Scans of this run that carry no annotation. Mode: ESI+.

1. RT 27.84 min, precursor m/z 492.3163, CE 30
ProductMz = 215.3093, 210.8926, 183.2415, 158.3125, 120.4822, 109.5194, 99.0437, 97.7722, 83.2153, 76.5987
relative abundance = 68, 64, 73, 70, 78, 67, 100, 67, 64, 62

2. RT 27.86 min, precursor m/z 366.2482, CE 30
ProductMz = 316.0686, 225.8739, 126.0003, 61.9514, 57.0566
relative abundance = 77, 83, 100, 75, 77

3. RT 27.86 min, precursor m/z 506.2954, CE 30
ProductMz = 439.7457, 242.2914, 113.0594, 97.0645, 88.1119
relative abundance = 33, 30, 33, 44, 100

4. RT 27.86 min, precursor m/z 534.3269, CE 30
ProductMz = 357.3822, 239.2083, 207.0348, 185.1406, 113.0599
relative abundance = 74, 77, 75, 71, 100

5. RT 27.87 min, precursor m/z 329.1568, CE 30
ProductMz = 287.9028, 252.5981, 187.9454
relative abundance = 92, 90, 100

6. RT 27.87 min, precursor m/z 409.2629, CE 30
ProductMz = 277.0944, 264.6183, 136.4621, 113.1195, 74.0311
relative abundance = 84, 84, 96, 100, 85

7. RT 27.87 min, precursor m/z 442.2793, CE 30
ProductMz = 134.0574, 125.0974, 120.0948, 95.1146, 88.1117, 55.9838
relative abundance = 60, 67, 58, 84, 100, 75

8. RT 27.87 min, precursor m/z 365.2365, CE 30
ProductMz = 219.0324, 176.7843, 165.1822, 141.9826, 59.0604, 57.0792
relative abundance = 56, 59, 55, 52, 100, 56

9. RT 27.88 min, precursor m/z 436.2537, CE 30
ProductMz = 395.8996, 130.8804, 97.0648, 56.7968
relative abundance = 100, 94, 100, 84

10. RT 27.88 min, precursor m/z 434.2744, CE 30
ProductMz = 261.2466, 99.0442, 97.0646, 88.1118, 74.0963, 59.0602
relative abundance = 29, 40, 35, 100, 49, 39

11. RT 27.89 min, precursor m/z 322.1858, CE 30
ProductMz = 185.1419, 174.0893, 138.9800, 111.0793
relative abundance = 68, 69, 81, 100

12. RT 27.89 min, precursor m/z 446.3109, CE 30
ProductMz = 99.0447, 88.1121, 66.9880, 59.0602
relative abundance = 33, 100, 29, 48

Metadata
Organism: Caenorhabditis elegans
Instrument: Thermo Orbitrap ID-X Tribrid
Medium: NGM plates with OP50, 51 mM NaCl
Genotype: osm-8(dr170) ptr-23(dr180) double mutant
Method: positive mode lipidomics, C18
Time: day 1 adult
Material: whole worms (day 1 adults)
Sample: sample source: C.Elegans tissue
Dataset: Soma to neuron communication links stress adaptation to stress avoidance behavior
